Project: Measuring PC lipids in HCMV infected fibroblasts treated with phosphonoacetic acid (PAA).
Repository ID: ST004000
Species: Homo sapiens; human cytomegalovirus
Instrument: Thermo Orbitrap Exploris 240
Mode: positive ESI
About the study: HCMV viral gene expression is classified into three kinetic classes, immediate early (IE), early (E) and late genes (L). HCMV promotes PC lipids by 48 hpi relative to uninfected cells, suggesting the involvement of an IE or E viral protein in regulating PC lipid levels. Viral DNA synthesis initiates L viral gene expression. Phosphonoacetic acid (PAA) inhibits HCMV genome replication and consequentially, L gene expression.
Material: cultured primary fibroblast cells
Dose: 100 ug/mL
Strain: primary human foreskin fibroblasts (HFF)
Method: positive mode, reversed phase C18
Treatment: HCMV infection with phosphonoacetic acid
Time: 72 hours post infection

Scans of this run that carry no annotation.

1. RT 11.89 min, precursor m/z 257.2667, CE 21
257.2669 Th, 100
195.0129 Th, 3
196.0053 Th, 1

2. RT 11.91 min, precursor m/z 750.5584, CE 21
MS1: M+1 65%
88.1120 Th, 100
750.5582 Th, 57
102.1277 Th, 6

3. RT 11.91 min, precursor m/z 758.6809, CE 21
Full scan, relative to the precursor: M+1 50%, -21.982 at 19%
299.0617 Th, 100
758.6801 Th, 94
281.0508 Th, 49
184.0735 Th, 39
359.0287 Th, 39
429.0899 Th, 38
415.0348 Th, 37
503.1066 Th, 32
355.0702 Th, 30
221.0848 Th, 25
149.0448 Th, 22
225.0432 Th, 22
341.0161 Th, 18
239.0963 Th, 15
202.0656 Th, 14
356.0699 Th, 14
167.0556 Th, 13
416.0378 Th, 13
300.0629 Th, 12
360.0304 Th, 12
257.7823 Th, 10
282.0538 Th, 9
504.1096 Th, 9
744.4725 Th, 8
342.3531 Th, 8
640.0234 Th, 7

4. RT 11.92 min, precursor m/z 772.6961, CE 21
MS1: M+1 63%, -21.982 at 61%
772.6979 Th, 100
184.0733 Th, 20
767.6042 Th, 18
219.0944 Th, 17

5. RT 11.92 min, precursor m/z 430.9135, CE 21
158.9640 Th, 100
430.9135 Th, 19
64.9775 Th, 12
60.0808 Th, 7
98.9842 Th, 4
279.0350 Th, 4
86.9622 Th, 3

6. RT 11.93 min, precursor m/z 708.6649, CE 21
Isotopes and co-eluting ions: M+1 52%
708.6656 Th, 100
102.1278 Th, 40
447.3189 Th, 33
113.9764 Th, 28

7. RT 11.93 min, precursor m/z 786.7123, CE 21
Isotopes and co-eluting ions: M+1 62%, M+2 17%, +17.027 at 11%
88.1120 Th, 100
184.0735 Th, 35
786.7073 Th, 18
352.2634 Th, 4
184.9455 Th, 4
585.8560 Th, 4
223.2288 Th, 4
248.2035 Th, 3
642.0311 Th, 3
169.1733 Th, 3
108.8692 Th, 3
250.9581 Th, 3

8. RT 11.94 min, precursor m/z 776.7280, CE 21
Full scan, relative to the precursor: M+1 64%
102.1277 Th, 100
776.7249 Th, 7
85.1012 Th, 4
519.3042 Th, 4
598.5352 Th, 4
128.0318 Th, 4
224.8016 Th, 4
436.0375 Th, 3

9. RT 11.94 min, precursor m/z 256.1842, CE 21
256.1841 Th, 100
194.0093 Th, 5
88.0758 Th, 1
125.1072 Th, 1

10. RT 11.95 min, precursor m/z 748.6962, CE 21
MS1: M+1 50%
748.6976 Th, 100
88.1122 Th, 91
184.0735 Th, 46
624.8997 Th, 43
86.8996 Th, 39
253.9156 Th, 39
87.9878 Th, 39
564.7743 Th, 38
284.1378 Th, 37
139.9717 Th, 36
238.2205 Th, 33

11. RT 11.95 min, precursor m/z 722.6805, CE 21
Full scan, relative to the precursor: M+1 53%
663.4533 Th, 100
607.3911 Th, 96
551.3279 Th, 70
495.2657 Th, 39
353.2453 Th, 39
354.2493 Th, 29
608.3920 Th, 17
542.2615 Th, 10
354.1302 Th, 8
575.9890 Th, 8
664.4583 Th, 8
477.1540 Th, 7

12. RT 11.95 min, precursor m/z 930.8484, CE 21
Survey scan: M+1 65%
930.8542 Th, 100
197.0814 Th, 10
184.0735 Th, 4
162.1081 Th, 4
751.6877 Th, 3
198.1704 Th, 3
350.7499 Th, 3
175.0574 Th, 3
196.1586 Th, 3

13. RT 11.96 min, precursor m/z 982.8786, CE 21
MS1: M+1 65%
982.8836 Th, 100
184.0735 Th, 11
730.3969 Th, 4
103.1312 Th, 4
436.2469 Th, 3
227.2507 Th, 3
760.2764 Th, 3
306.9868 Th, 3
445.0581 Th, 3

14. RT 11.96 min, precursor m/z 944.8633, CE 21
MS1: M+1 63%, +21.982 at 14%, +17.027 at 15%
944.8626 Th, 100
102.1280 Th, 6
405.9267 Th, 4
879.5109 Th, 4
725.3832 Th, 4
857.5989 Th, 3
230.0068 Th, 3

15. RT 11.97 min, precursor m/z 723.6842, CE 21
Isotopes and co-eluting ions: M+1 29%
203.0851 Th, 100
608.3936 Th, 98
664.4578 Th, 81
552.3297 Th, 78
723.6843 Th, 28
339.7444 Th, 19
153.0452 Th, 17
443.8723 Th, 17
353.2443 Th, 16

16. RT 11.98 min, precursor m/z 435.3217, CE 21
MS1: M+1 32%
435.3252 Th, 100
104.6610 Th, 22
50.7713 Th, 21
74.3027 Th, 21
87.3445 Th, 21
211.4539 Th, 20
70.1415 Th, 20
74.2302 Th, 19
109.6314 Th, 19
60.1575 Th, 19
109.1804 Th, 19
63.6682 Th, 18
76.0001 Th, 18
91.1637 Th, 18
98.8644 Th, 18

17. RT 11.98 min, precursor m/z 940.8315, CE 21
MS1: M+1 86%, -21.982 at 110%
940.8328 Th, 100
634.4792 Th, 2
477.3455 Th, 2
163.9677 Th, 2

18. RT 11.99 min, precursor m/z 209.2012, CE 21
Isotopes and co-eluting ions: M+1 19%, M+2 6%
209.2010 Th, 100
149.0232 Th, 3
167.0340 Th, 1

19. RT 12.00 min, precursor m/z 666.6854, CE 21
369.3517 Th, 100
102.1277 Th, 64
666.6832 Th, 15
565.5670 Th, 8
370.3567 Th, 6
135.1169 Th, 4
147.1173 Th, 4
554.3391 Th, 4
161.1327 Th, 3
259.2429 Th, 3

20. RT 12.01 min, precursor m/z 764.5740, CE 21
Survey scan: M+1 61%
102.1277 Th, 100
764.5743 Th, 38

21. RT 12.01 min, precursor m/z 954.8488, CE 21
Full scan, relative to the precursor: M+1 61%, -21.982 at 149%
954.8539 Th, 100
184.0732 Th, 16
302.3308 Th, 11
183.8817 Th, 10
359.6883 Th, 10

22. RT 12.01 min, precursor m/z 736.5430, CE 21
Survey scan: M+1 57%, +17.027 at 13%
736.5422 Th, 100
88.1121 Th, 27
607.3919 Th, 18
663.4532 Th, 17
551.3260 Th, 10
495.2656 Th, 4
98.1373 Th, 3
98.9048 Th, 3
380.8737 Th, 3

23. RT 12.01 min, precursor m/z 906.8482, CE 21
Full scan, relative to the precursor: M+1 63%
906.8541 Th, 100
355.0699 Th, 25
102.1277 Th, 20
429.0879 Th, 17
240.9688 Th, 13
615.4237 Th, 13
477.9912 Th, 13
602.8416 Th, 12
304.9578 Th, 12
432.8411 Th, 11

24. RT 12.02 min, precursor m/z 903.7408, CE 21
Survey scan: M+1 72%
903.7393 Th, 100
647.4993 Th, 4
599.5024 Th, 3
184.0728 Th, 2
282.0016 Th, 2

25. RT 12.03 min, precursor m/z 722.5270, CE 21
722.5246 Th, 100
663.4530 Th, 43
607.3909 Th, 42
551.3280 Th, 29
353.2451 Th, 10
495.2651 Th, 8
354.2484 Th, 7
565.3194 Th, 3
148.0264 Th, 3
400.6701 Th, 3
271.1191 Th, 3
211.1918 Th, 3
583.0497 Th, 3
177.0786 Th, 3

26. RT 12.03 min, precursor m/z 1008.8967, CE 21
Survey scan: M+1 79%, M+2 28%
1008.8964 Th, 100
184.0732 Th, 6
717.8849 Th, 5
826.8829 Th, 5
533.6982 Th, 4
531.0322 Th, 4
321.0833 Th, 4
542.9844 Th, 4
536.2209 Th, 3

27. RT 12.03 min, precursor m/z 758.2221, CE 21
758.2217 Th, 100
299.0616 Th, 31
359.0291 Th, 21
429.0883 Th, 16
281.0506 Th, 16
355.0690 Th, 15
184.0735 Th, 10
415.0361 Th, 9
503.1085 Th, 8
149.0449 Th, 8
341.0180 Th, 7
221.0841 Th, 6
225.0428 Th, 6
239.0949 Th, 5
285.0093 Th, 3
356.0907 Th, 3
522.7280 Th, 3
417.0981 Th, 3
379.2491 Th, 3
84.0912 Th, 2

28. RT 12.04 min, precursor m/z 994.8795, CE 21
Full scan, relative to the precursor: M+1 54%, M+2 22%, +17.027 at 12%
994.8789 Th, 100
976.0591 Th, 6
974.7710 Th, 6
824.1941 Th, 5
105.9611 Th, 5
686.1177 Th, 5
270.0795 Th, 5

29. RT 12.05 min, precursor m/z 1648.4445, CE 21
221.0843 Th, 100
355.0699 Th, 90
299.0614 Th, 72
225.0428 Th, 56
281.0505 Th, 54
239.0950 Th, 44
429.0885 Th, 44
1648.4503 Th, 41
359.0285 Th, 36
356.0710 Th, 34
341.0185 Th, 27
222.0846 Th, 26
415.0366 Th, 26
357.0667 Th, 23
295.1019 Th, 19
300.0620 Th, 18
430.0882 Th, 18
360.0277 Th, 17
285.0091 Th, 16
431.0865 Th, 13
343.0166 Th, 12
283.0475 Th, 12
226.0429 Th, 12
503.1065 Th, 11
282.0510 Th, 11
301.0582 Th, 11
416.0364 Th, 10
361.0251 Th, 10

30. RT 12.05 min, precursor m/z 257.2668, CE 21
257.2668 Th, 100
203.0852 Th, 4
195.0133 Th, 3
196.0051 Th, 1
125.1072 Th, 1
232.9644 Th, 1
